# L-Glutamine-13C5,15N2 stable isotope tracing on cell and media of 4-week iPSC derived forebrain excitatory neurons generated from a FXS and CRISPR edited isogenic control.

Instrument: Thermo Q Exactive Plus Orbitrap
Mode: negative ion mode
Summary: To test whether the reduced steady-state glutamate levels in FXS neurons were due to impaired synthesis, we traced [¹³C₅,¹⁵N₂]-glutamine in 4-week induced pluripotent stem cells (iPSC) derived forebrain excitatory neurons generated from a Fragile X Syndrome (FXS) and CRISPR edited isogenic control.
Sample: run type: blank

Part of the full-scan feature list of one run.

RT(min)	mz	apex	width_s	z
8.56	152.059	6.1e6	10	-
8.56	74.023	2.5e6	13	1
8.56	107.065	7.2e5	10	-
8.59	151.062	1.3e6	10	-
8.59	231.060	7.4e5	13	1
8.68	94.979	6.3e6	13	-
8.73	136.043	6.8e5	12	-
8.74	469.204	3.4e6	10	1
8.85	154.946	6.5e5	72	-
8.88	172.957	2.0e6	72	-
8.95	129.018	6.4e5	7	-
9.04	237.091	2.5e6	3	1
9.09	190.017	7.0e5	35	-
9.12	106.040	5.0e6	26	-
9.12	112.039	2.2e6	29	-
9.12	147.029	1.3e6	22	1
9.12	129.018	1.0e6	19	1
9.12	91.029	8.4e5	43	-
9.12	131.035	7.1e5	12	-
9.14	94.979	6.0e6	13	-
9.14	191.019	1.1e6	22	1
9.14	87.007	9.1e5	28	-
9.29	239.016	1.4e6	12	1
9.31	94.979	5.7e6	14	-
9.38	187.108	1.1e6	13	1
9.41	307.151	1.2e7	12	1
9.46	94.979	5.4e6	12	-
9.55	179.055	4.7e6	12	1
9.60	133.013	7.9e5	40	1
9.60	401.070	2.0e6	11	1
9.67	183.974	6.2e5	12	-
9.82	91.029	1.3e6	36	-
9.82	135.029	8.5e5	14	-
9.84	107.035	5.6e6	42	1
9.84	132.056	2.8e6	42	1
9.84	109.039	2.7e6	9	1
9.84	145.051	2.5e6	42	1
9.84	131.035	1.5e6	26	1
9.84	121.051	1.2e6	42	-
9.84	120.056	1.1e6	42	-
9.84	130.040	1.1e6	42	1
9.84	157.051	1.1e6	42	1
9.84	136.051	1.0e6	9	-
9.84	105.045	1.0e6	43	-
9.84	133.051	9.9e5	42	-
9.84	171.067	9.5e5	42	-
9.84	159.067	8.7e5	42	1
9.84	175.062	8.1e5	42	-
9.84	150.066	7.4e5	42	-
9.84	121.040	7.3e5	45	-
9.84	147.067	6.8e5	42	-
9.84	123.055	6.7e5	45	-
9.84	162.066	6.4e5	42	-
9.89	215.115	1.8e6	14	1
9.89	122.035	1.4e6	42	-
9.89	163.062	1.1e6	42	1
9.89	90.008	7.1e5	19	-
9.89	335.158	1.2e7	12	1
9.91	83.024	2.0e6	43	-
9.91	470.208	1.4e6	13	1
9.91	92.024	9.4e5	20	-
9.91	82.028	8.4e5	45	-
9.91	81.044	6.8e5	42	-
9.91	107.024	6.5e5	42	-
9.91	82.040	6.2e5	42	-
9.94	106.040	7.9e6	6	-
9.96	469.204	6.8e6	13	-
9.96	136.051	8.5e5	11	-
9.98	307.151	1.6e7	12	1
9.98	187.108	3.9e6	14	1
9.98	263.161	1.3e6	12	1
10.01	615.310	1.7e6	10	1
10.01	118.040	1.3e6	42	-
10.05	145.097	1.2e6	16	1
10.08	89.023	1.4e6	36	-
10.17	136.051	9.1e5	6	-
10.22	199.969	1.9e6	12	1
10.25	106.040	1.1e7	9	-
10.25	136.051	1.1e6	6	-
10.25	186.078	7.6e5	42	-
10.25	440.133	1.2e6	11	1
10.32	94.979	4.9e6	26	-
10.32	172.957	2.0e6	28	-
10.32	154.946	6.7e5	28	-
10.44	106.040	9.7e6	10	1
10.44	109.039	2.9e6	36	-
10.44	131.035	1.7e6	16	-
10.44	91.029	1.7e6	22	-
10.44	148.051	1.3e6	42	-
10.44	134.035	1.2e6	42	-
10.44	136.051	1.1e6	10	-
10.49	88.987	1.7e6	4	-
10.51	313.004	1.1e6	18	1
10.56	88.987	8.5e6	6	1
10.59	288.950	2.0e6	12	-
10.59	210.972	1.0e6	13	-
10.59	200.965	7.1e5	9	1
10.59	110.969	6.4e5	7	-
10.61	88.987	9.3e6	9	1
10.66	96.959	2.8e6	4	-
10.71	165.040	1.1e6	28	1
10.71	114.055	7.4e5	4	-
10.76	101.023	2.7e6	16	-
10.76	89.023	1.3e6	13	-
10.78	96.959	4.0e7	10	1
10.78	194.927	9.7e6	9	1
10.78	216.909	1.8e6	12	-
10.78	138.970	9.7e5	15	-
10.80	174.937	1.8e6	10	-
10.80	116.070	1.4e6	57	-
10.83	101.023	2.8e6	91	-
10.83	89.023	1.3e6	13	-
10.83	114.055	8.3e5	7	-
10.88	191.019	8.8e5	7	1
10.88	252.915	7.9e5	6	-
10.97	307.151	2.1e6	18	1
10.97	136.050	6.5e5	6	-
11.00	106.040	5.4e6	9	-
11.00	109.039	1.8e6	10	-
11.05	94.979	5.0e6	12	-
11.07	91.029	1.2e6	15	1
11.07	136.050	9.3e5	6	-
11.09	114.055	8.3e5	16	-
11.14	94.979	5.2e6	12	-
11.21	91.029	2.0e6	10	-
11.21	136.051	1.4e6	7	-
11.21	171.067	1.1e6	9	1
11.21	175.062	9.9e5	9	-
11.21	189.077	6.8e5	9	-
11.21	160.051	6.5e5	20	-
11.21	187.062	6.3e5	9	-
11.34	94.979	5.4e6	12	-
11.36	106.040	1.2e7	14	1
11.36	107.035	5.3e6	7	1
11.36	109.039	3.7e6	20	1
11.36	132.056	2.9e6	20	1
11.36	145.051	2.8e6	20	1
11.36	83.024	2.7e6	7	-
11.36	91.029	2.1e6	9	1
11.36	131.035	1.7e6	12	1
11.36	148.051	1.7e6	12	1
11.36	122.035	1.6e6	12	-
11.36	120.056	1.4e6	20	1
11.36	136.051	1.4e6	9	1
11.36	134.035	1.3e6	20	1
11.36	118.040	1.3e6	20	1
11.36	163.062	1.3e6	12	-
11.36	121.051	1.3e6	12	-
11.36	157.051	1.3e6	12	-
11.36	130.040	1.2e6	20	1
11.36	133.051	1.2e6	20	1
11.36	92.024	1.2e6	20	-
11.36	105.045	1.2e6	20	-
11.36	159.067	1.0e6	12	-
11.36	82.028	1.0e6	22	-
11.36	150.066	9.1e5	20	-
11.36	107.024	8.8e5	12	-
11.36	123.055	8.5e5	20	-
11.36	90.008	8.5e5	12	-
11.36	147.067	8.3e5	12	-
11.36	121.040	8.2e5	20	-
11.36	162.066	7.9e5	12	-
11.36	81.044	7.8e5	22	-
11.36	124.050	7.7e5	20	-
11.36	186.078	7.5e5	12	1
11.36	108.019	7.0e5	12	-
11.36	110.035	6.9e5	20	-
11.36	82.040	6.7e5	22	-
11.36	93.008	6.2e5	12	-
11.38	114.055	8.7e5	33	-
11.55	94.979	5.5e6	20	-
11.72	116.070	9.7e5	9	-
11.75	107.035	2.7e6	9	1
11.75	145.051	1.4e6	9	-
11.75	132.056	1.3e6	12	-
11.75	131.035	8.5e5	9	-
11.75	122.035	8.4e5	10	-
11.75	148.051	7.8e5	9	-
11.75	134.035	6.8e5	9	-
11.75	118.040	6.7e5	12	-
11.80	240.871	6.7e5	33	-
11.92	114.055	7.3e5	16	-
12.04	106.040	5.5e6	6	-
12.09	114.055	8.7e5	20	-
12.16	106.040	1.0e7	9	1
12.16	107.035	4.8e6	13	1
12.16	109.039	3.2e6	12	1
12.16	132.056	2.7e6	13	1
12.16	83.024	2.5e6	10	1
12.16	145.051	2.3e6	13	1
12.16	131.035	1.7e6	13	1
12.16	91.029	1.6e6	13	1
12.16	148.051	1.5e6	13	1
12.16	122.035	1.4e6	12	-
12.16	89.023	1.4e6	78	-
12.16	134.035	1.2e6	13	-
12.16	136.051	1.2e6	10	1
12.16	118.040	1.1e6	14	1
12.16	130.040	1.1e6	13	-
12.16	92.024	1.1e6	10	-
12.16	120.056	1.1e6	13	-
12.16	157.051	1.1e6	13	1
12.16	163.062	1.1e6	12	1
12.16	171.067	1.0e6	13	1
12.16	121.051	1.0e6	13	-
12.16	105.045	9.8e5	13	1
12.16	82.028	9.5e5	12	-
12.16	133.051	9.3e5	13	-
12.16	159.067	9.2e5	12	1
12.16	121.040	8.2e5	16	-
12.16	175.062	7.9e5	13	1
12.16	90.008	7.8e5	13	-
12.16	150.066	7.3e5	12	-
12.16	107.024	7.2e5	10	-
12.16	81.044	7.1e5	10	-
12.16	186.078	6.8e5	13	-
12.16	123.055	6.8e5	13	-
12.16	147.067	6.6e5	13	-
12.16	124.050	6.5e5	12	-
12.16	189.077	6.4e5	13	-
12.16	162.066	6.2e5	13	-
12.23	94.979	5.8e6	14	-
12.40	106.040	3.3e6	10	-
12.45	94.979	5.1e6	6	-
12.45	107.035	1.7e6	10	1
12.47	154.061	6.4e5	87	1
12.57	145.097	1.5e7	17	1
12.59	101.023	2.0e6	25	-
12.59	116.070	1.0e6	62	-
12.62	94.979	5.6e6	16	-
12.62	313.186	8.3e5	23	-
12.66	109.039	1.8e6	9	-
12.66	131.035	9.0e5	6	-
12.66	136.050	6.7e5	9	-
12.81	91.029	1.1e6	20	1
12.81	131.035	6.8e5	6	-
12.81	157.051	6.3e5	19	-
12.83	194.905	7.9e5	35	-
12.90	94.979	5.5e6	12	-
13.00	136.050	7.6e5	6	-
13.05	195.086	1.0e6	29	1
13.07	173.104	1.2e7	23	1
13.07	131.081	2.5e6	22	1
13.08	369.198	1.4e6	16	1
13.10	131.035	8.4e5	26	1
13.12	106.040	6.5e6	36	-
13.12	94.979	5.9e6	13	-
13.12	109.039	2.2e6	23	-
13.12	136.050	8.8e5	13	1
13.27	154.946	6.5e5	271	-
13.34	172.957	2.2e6	272	-
13.51	131.035	6.8e5	13	-
13.58	136.050	7.2e5	19	-
13.63	94.979	5.4e6	16	-
13.72	106.040	7.7e6	17	-
13.72	131.035	1.1e6	6	-
13.89	131.035	1.1e6	9	1
13.94	94.979	5.2e6	7	-
13.97	106.040	8.5e6	16	1
13.97	91.029	1.4e6	65	-
13.99	131.035	1.3e6	6	-
13.99	136.051	9.8e5	25	-
14.18	131.035	1.2e6	6	1
14.18	91.029	1.1e6	12	-
14.28	94.979	5.0e6	10	-
14.31	106.040	8.9e6	9	-
14.31	91.029	1.5e6	15	-
14.31	131.035	1.3e6	15	1
14.31	136.050	1.2e6	4	-
14.40	136.051	9.3e5	7	-
14.57	91.029	1.1e6	6	-
14.67	136.051	8.0e5	15	-
14.69	91.029	1.2e6	9	-
14.84	94.979	5.1e6	42	-
14.84	91.029	1.7e6	13	-
14.84	136.051	1.3e6	12	-
15.03	136.051	1.1e6	9	-
15.15	94.979	5.0e6	69	-
15.22	91.029	3.3e6	13	-
15.32	106.040	2.3e7	12	-
15.37	83.024	9.4e6	10	1
15.37	95.024	2.4e6	32	-
15.37	82.040	1.7e6	32	-
15.37	94.003	1.4e6	7	-
15.37	97.039	1.3e6	60	-
15.37	86.023	1.3e6	55	-
15.37	76.003	6.7e5	9	-
15.39	106.040	2.8e7	10	-
15.39	82.028	3.0e6	14	1
15.39	124.050	2.4e6	55	1
15.39	98.023	2.0e6	65	-
15.39	96.008	1.1e6	10	-
15.39	146.071	1.0e6	60	-
15.39	76.987	8.7e5	7	-
15.39	108.055	7.8e5	60	-
15.39	137.046	7.8e5	10	-
15.39	104.024	6.3e5	10	-
15.42	134.046	6.3e5	14	-
15.61	106.040	1.9e7	9	-
15.68	91.029	5.5e6	58	-
15.68	118.040	3.5e6	56	1
15.68	105.045	2.9e6	62	1
15.68	123.055	2.0e6	60	-
15.68	125.034	1.9e6	16	-
15.68	147.067	1.9e6	60	-
15.68	99.019	1.5e6	59	-
15.68	139.050	1.2e6	16	-
15.68	120.019	1.1e6	33	-
15.68	173.082	1.1e6	35	-
15.68	228.089	8.7e5	12	-
15.68	183.067	6.5e5	19	-
15.68	165.077	6.4e5	17	-
15.68	232.084	6.3e5	8	-
15.70	107.035	1.5e7	55	1
15.70	109.039	1.0e7	60	1
15.70	145.051	7.7e6	32	1
15.70	132.056	7.1e6	55	1
15.70	122.035	6.0e6	39	-
15.70	131.035	5.9e6	17	1
15.70	148.051	5.3e6	55	1
15.70	134.035	4.7e6	55	-
15.70	136.051	4.6e6	32	1
15.70	163.062	3.8e6	17	1
15.70	92.024	3.7e6	33	-
15.70	157.051	3.2e6	60	1
15.70	130.040	3.1e6	55	1
15.70	120.056	3.0e6	60	1
15.70	121.051	3.0e6	60	1
15.70	133.051	2.9e6	55	-
15.70	82.028	2.9e6	16	-
15.70	93.008	2.7e6	17	-
15.70	121.040	2.7e6	60	1
15.70	175.062	2.7e6	55	1
15.70	171.067	2.7e6	55	1
15.70	107.024	2.6e6	16	1
15.70	159.067	2.6e6	55	1
15.70	108.019	2.6e6	20	-
15.70	150.066	2.3e6	55	1
15.70	162.066	2.2e6	55	-
15.70	187.062	2.0e6	55	1
15.70	149.046	2.0e6	30	-
15.70	189.077	2.0e6	39	-
15.70	160.051	1.9e6	55	-
15.70	137.035	1.9e6	14	-
15.70	110.035	1.9e6	20	-
15.70	146.035	1.8e6	17	-
15.70	202.073	1.7e6	55	1
15.70	172.062	1.7e6	19	-
15.70	173.046	1.7e6	55	-
15.70	81.044	1.7e6	60	-
15.70	177.077	1.7e6	39	-
15.70	164.046	1.6e6	16	-
15.70	186.078	1.6e6	55	-
15.70	111.019	1.5e6	32	-
15.70	116.024	1.4e6	19	-
15.70	144.056	1.4e6	62	-
15.70	150.030	1.4e6	16	-
15.70	94.003	1.3e6	14	-
15.70	123.019	1.3e6	16	-
15.70	152.046	1.3e6	16	-
15.70	201.078	1.2e6	55	-
15.70	117.020	1.2e6	10	-
15.70	198.078	1.2e6	33	-
15.70	166.061	1.1e6	16	-
15.70	214.073	1.1e6	52	-
15.70	138.066	1.1e6	32	-
15.70	216.089	1.1e6	56	-
15.70	178.061	1.1e6	33	-
15.70	190.073	1.0e6	39	-
15.70	135.055	1.0e6	39	-
15.70	111.055	1.0e6	37	-
15.70	205.073	1.0e6	39	-
15.70	191.057	1.0e6	30	-
15.70	147.030	1.0e6	17	-
15.70	188.057	9.8e5	19	-
15.70	138.030	9.8e5	20	-
15.70	158.046	9.7e5	35	-
15.70	135.030	9.5e5	20	-
15.70	94.029	9.4e5	68	-
15.70	140.045	9.3e5	13	-
15.70	184.062	9.3e5	35	-
15.70	193.072	8.9e5	39	-
15.70	151.050	8.8e5	55	-
15.70	113.034	8.6e5	22	-
15.70	176.046	8.6e5	16	-
15.70	179.057	8.5e5	39	-
15.70	210.078	8.0e5	14	-
15.70	89.013	7.7e5	35	-
15.70	135.019	7.6e5	14	-
15.70	159.030	7.6e5	19	-
15.70	199.062	7.4e5	20	-
15.70	203.057	7.3e5	40	-
15.70	114.018	7.2e5	32	-
15.70	134.071	7.1e5	16	-
15.70	196.062	7.1e5	13	-
15.70	185.083	7.0e5	39	-
15.70	110.023	7.0e5	66	-
15.70	149.035	6.8e5	17	-
15.70	174.078	6.7e5	35	-
15.70	213.089	6.7e5	9	-
